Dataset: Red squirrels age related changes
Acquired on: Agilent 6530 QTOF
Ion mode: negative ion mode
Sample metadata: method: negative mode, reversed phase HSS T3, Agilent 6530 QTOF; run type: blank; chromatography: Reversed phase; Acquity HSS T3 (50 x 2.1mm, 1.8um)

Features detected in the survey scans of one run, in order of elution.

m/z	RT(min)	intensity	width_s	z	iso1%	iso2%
190.929	24.70	2.2e3	5	-	-	-
621.306	24.70	2.1e3	5	1	31	-
362.237	24.70	1.8e3	6	-	-	-
281.249	24.70	1.8e3	5	-	-	-
391.290	24.70	1.7e3	6	-	-	-
899.577	24.70	1.6e3	5	-	-	-
377.272	24.70	1.4e3	6	-	-	-
647.444	24.70	1.4e3	4	-	-	-
878.585	24.71	6.4e3	6	1	55	25
119.036	24.71	5.4e3	7	-	-	-
771.525	24.71	4.5e3	6	-	-	-
843.575	24.71	4.2e3	7	-	-	-
110.976	24.71	3.8e3	5	-	-	-
351.251	24.71	2.5e3	5	-	-	-
691.531	24.71	2.2e3	6	-	-	-
411.243	24.71	2.1e3	6	-	-	-
179.056	24.71	2.1e3	6	-	-	-
781.553	24.71	2.0e3	7	-	-	-
806.563	24.71	1.8e3	6	-	-	-
530.273	24.71	1.8e3	6	-	-	-
911.576	24.71	1.7e3	7	-	-	-
180.900	24.71	1.7e3	6	-	-	-
303.232	24.71	1.6e3	4	-	-	-
949.720	24.71	1.5e3	4	-	-	-
951.721	24.71	1.3e3	6	-	-	-
566.286	24.72	5.7e3	6	-	-	-
339.200	24.72	4.7e3	8	1	28	-
716.525	24.72	3.2e3	6	1	51	-
483.276	24.72	2.9e3	5	1	37	-
860.418	24.72	2.6e3	3	-	-	-
98.939	24.72	2.6e3	7	-	-	-
488.281	24.72	2.3e3	6	-	-	-
559.472	24.72	2.2e3	6	-	-	-
920.573	24.72	2.2e3	5	-	-	-
862.415	24.72	2.2e3	3	1	62	-
690.506	24.72	2.0e3	4	-	-	-
717.527	24.72	2.0e3	6	1	58	46
868.450	24.72	1.8e3	3	-	-	-
507.267	24.72	1.7e3	6	-	-	-
118.925	24.72	1.3e3	13	-	-	-
421.226	24.72	6.9e3	7	1	25	10
134.892	24.72	4.9e3	7	1	16	47
754.536	24.72	4.8e3	5	1	44	-
512.283	24.72	2.8e3	6	1	50	-
132.868	24.72	2.6e3	38	-	-	-
690.512	24.72	2.3e3	4	-	-	-
305.217	24.72	1.7e3	8	-	-	-
544.300	24.72	1.3e3	3	-	-	-
768.545	24.73	5.9e3	7	1	55	49
504.250	24.73	4.9e3	4	1	42	39
128.950	24.73	3.3e3	7	-	-	-
633.474	24.73	2.8e3	3	1	38	-
906.603	24.73	2.6e3	5	1	72	-
623.446	24.73	1.8e3	3	-	-	-
552.271	24.73	1.8e3	6	-	-	-
851.614	24.73	1.3e3	6	-	-	-
846.551	24.75	5.9e3	6	1	52	20
700.520	24.75	2.9e3	6	-	-	-
628.553	24.75	1.9e3	5	1	54	-
766.518	24.77	3.9e3	4	-	-	-
819.568	24.77	1.8e3	4	-	-	-
914.538	24.77	1.8e3	7	-	-	-
884.563	24.79	4.5e3	5	-	-	-
806.552	24.79	2.9e3	8	1	55	53
180.972	24.79	1.6e3	24	-	-	-
952.554	24.79	1.5e3	2	1	69	-
381.375	24.80	1.8e3	4	-	-	-
767.522	24.80	1.7e3	4	-	-	-
990.563	24.80	1.5e3	3	1	63	-
912.549	24.81	1.3e3	5	-	-	-
922.576	24.82	5.3e3	5	1	49	17
596.525	24.82	2.5e3	5	1	48	-
163.897	24.82	2.4e3	7	-	-	-
119.910	24.82	2.0e3	7	-	-	-
586.498	24.82	1.7e3	3	1	49	-
836.580	24.82	8.3e3	5	1	52	19
880.570	24.82	5.9e3	4	1	51	16
870.564	24.82	1.8e3	3	-	-	-
904.573	24.82	1.8e3	4	1	53	-
948.558	24.82	1.7e3	5	1	68	-
869.597	24.83	2.4e3	4	-	-	-
362.946	24.83	2.2e3	6	1	25	-
857.563	24.83	1.5e3	4	-	-	-
791.575	24.85	2.4e3	6	-	-	-
792.561	24.85	1.6e3	5	1	74	-
760.527	24.87	5.1e3	4	1	49	23
584.526	24.88	2.6e3	4	1	44	-
890.528	24.88	2.1e3	7	-	-	-
896.463	24.88	1.7e3	4	-	-	-
788.581	24.89	6.2e3	6	1	49	-
780.554	24.89	1.6e3	6	-	-	-
774.544	24.90	8.3e3	4	1	50	17
766.539	24.91	8.4e3	6	1	51	-
700.528	24.91	4.8e3	4	1	42	14
744.553	24.91	1.8e3	6	-	-	-
891.528	24.91	1.4e3	8	1	47	-
683.489	24.92	4.4e3	4	1	47	18
367.358	24.92	5.9e3	3	1	28	-
435.344	24.92	2.1e3	4	1	30	-
496.288	24.92	1.8e3	4	-	-	-
